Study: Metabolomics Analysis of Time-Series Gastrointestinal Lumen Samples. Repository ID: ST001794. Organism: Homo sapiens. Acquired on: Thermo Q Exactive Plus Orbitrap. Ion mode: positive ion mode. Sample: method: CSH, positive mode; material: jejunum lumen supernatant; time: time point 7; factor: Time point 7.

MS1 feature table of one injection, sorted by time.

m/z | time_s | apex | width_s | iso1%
214.1094 | 485 | 1.9e5 | 5 | -
354.8959 | 486 | 1.4e5 | 4 | -
264.9296 | 486 | 9.7e4 | 10 | -
907.2635 | 487 | 2.5e5 | 4 | 84
167.1549 | 487 | 1.6e5 | 17 | -
218.1522 | 487 | 9.7e4 | 13 | -
200.9529 | 488 | 9.8e4 | 4 | -
906.2631 | 488 | 2.6e5 | 4 | -
198.1775 | 488 | 2.6e5 | 2 | -
398.8991 | 488 | 1.4e5 | 5 | -
422.3281 | 488 | 1.1e5 | 3 | -
283.2835 | 488 | 1.0e5 | 2 | -
214.1509 | 489 | 5.7e5 | 4 | -
142.9968 | 489 | 3.0e5 | 86 | -
369.3523 | 489 | 1.1e5 | 5 | -
124.0874 | 489 | 9.8e4 | 6 | -
649.5191 | 490 | 1.7e5 | 4 | 32
214.0680 | 490 | 1.6e5 | 3 | -
346.8823 | 490 | 1.2e5 | 8 | -
196.1194 | 490 | 1.1e5 | 12 | -
878.7092 | 490 | 4.5e5 | 6 | 66
152.1441 | 491 | 9.7e4 | 10 | -
856.7265 | 491 | 1.5e5 | 4 | 30
196.1599 | 492 | 1.6e5 | 6 | -
197.1682 | 492 | 9.8e4 | 10 | -
140.9977 | 493 | 1.1e5 | 6 | -
161.0075 | 493 | 1.0e5 | 3 | -
199.1814 | 494 | 1.2e5 | 7 | -
158.0198 | 494 | 1.1e5 | 3 | -
214.1129 | 494 | 1.8e5 | 11 | -
644.8506 | 494 | 9.6e4 | 14 | -
214.0646 | 495 | 1.4e5 | 3 | -
647.5612 | 496 | 3.3e5 | 5 | 46
142.0043 | 496 | 4.0e5 | 12 | -
823.6455 | 496 | 1.3e5 | 4 | 38
214.1095 | 497 | 3.6e5 | 11 | -
214.0362 | 498 | 4.7e5 | 4 | -
215.1058 | 498 | 1.0e5 | 5 | -
744.8542 | 498 | 1.1e5 | 6 | -
196.1810 | 499 | 1.6e5 | 12 | -
835.6446 | 499 | 1.2e5 | 5 | -
180.1026 | 499 | 1.4e5 | 9 | -
849.6599 | 500 | 1.5e5 | 2 | -
140.9976 | 500 | 1.3e5 | 9 | -
196.1605 | 500 | 1.6e5 | 14 | -
214.0647 | 500 | 1.5e5 | 3 | -
196.1620 | 500 | 1.1e5 | 6 | -
861.6609 | 501 | 9.8e4 | 3 | -
195.1866 | 501 | 1.4e5 | 2 | -
122.0969 | 501 | 1.1e5 | 5 | -
534.8746 | 501 | 2.0e5 | 21 | -
243.9426 | 501 | 1.2e5 | 5 | -
304.2622 | 502 | 1.4e5 | 9 | -
160.0317 | 502 | 1.0e5 | 5 | -
142.0043 | 502 | 3.8e5 | 5 | -
602.8619 | 502 | 1.2e5 | 5 | -
624.8510 | 502 | 1.2e5 | 5 | -
168.1237 | 503 | 9.5e4 | 4 | -
214.0679 | 504 | 2.5e5 | 21 | -
880.7244 | 505 | 1.1e5 | 4 | 34
214.1062 | 505 | 5.4e5 | 46 | -
214.1130 | 505 | 1.8e5 | 14 | -
159.0272 | 505 | 1.6e5 | 38 | -
217.0988 | 505 | 1.1e5 | 2 | -
672.6293 | 505 | 6.3e5 | 5 | 42
650.6474 | 505 | 2.6e5 | 5 | 42
626.3510 | 505 | 1.6e5 | 3 | -
214.1499 | 506 | 5.6e5 | 3 | -
214.9576 | 506 | 1.9e5 | 5 | -
213.2286 | 506 | 1.8e5 | 6 | -
524.8457 | 506 | 1.2e5 | 5 | -
164.1369 | 506 | 9.7e4 | 3 | -
342.8702 | 506 | 1.0e5 | 5 | -
140.9977 | 507 | 1.3e5 | 12 | -
180.1026 | 507 | 1.4e5 | 15 | -
534.4537 | 507 | 9.6e4 | 5 | -
853.6352 | 508 | 1.5e5 | 4 | -
832.7060 | 508 | 4.3e5 | 5 | 58
480.8428 | 508 | 1.1e5 | 4 | -
1228.9421 | 508 | 1.1e5 | 6 | -
142.0043 | 509 | 3.5e5 | 5 | -
880.7717 | 509 | 1.3e5 | 2 | -
913.7494 | 510 | 2.3e5 | 3 | 51
214.1160 | 510 | 2.0e5 | 4 | -
536.4396 | 510 | 1.9e5 | 6 | 56
196.1804 | 510 | 1.7e5 | 4 | -
397.3814 | 510 | 1.6e5 | 13 | -
294.2440 | 510 | 1.6e5 | 25 | -
215.1058 | 510 | 1.1e5 | 8 | -
1227.9385 | 510 | 1.0e5 | 4 | -
885.7195 | 510 | 1.2e5 | 5 | -
858.7214 | 511 | 2.7e5 | 4 | -
546.8332 | 511 | 9.6e4 | 5 | -
138.0919 | 512 | 9.5e4 | 3 | -
480.8427 | 512 | 9.7e4 | 2 | -
196.1620 | 512 | 1.3e5 | 8 | -
164.1369 | 512 | 1.1e5 | 3 | -
196.1802 | 513 | 1.6e5 | 7 | -
214.0643 | 513 | 1.4e5 | 5 | -
879.6497 | 513 | 1.3e5 | 4 | -
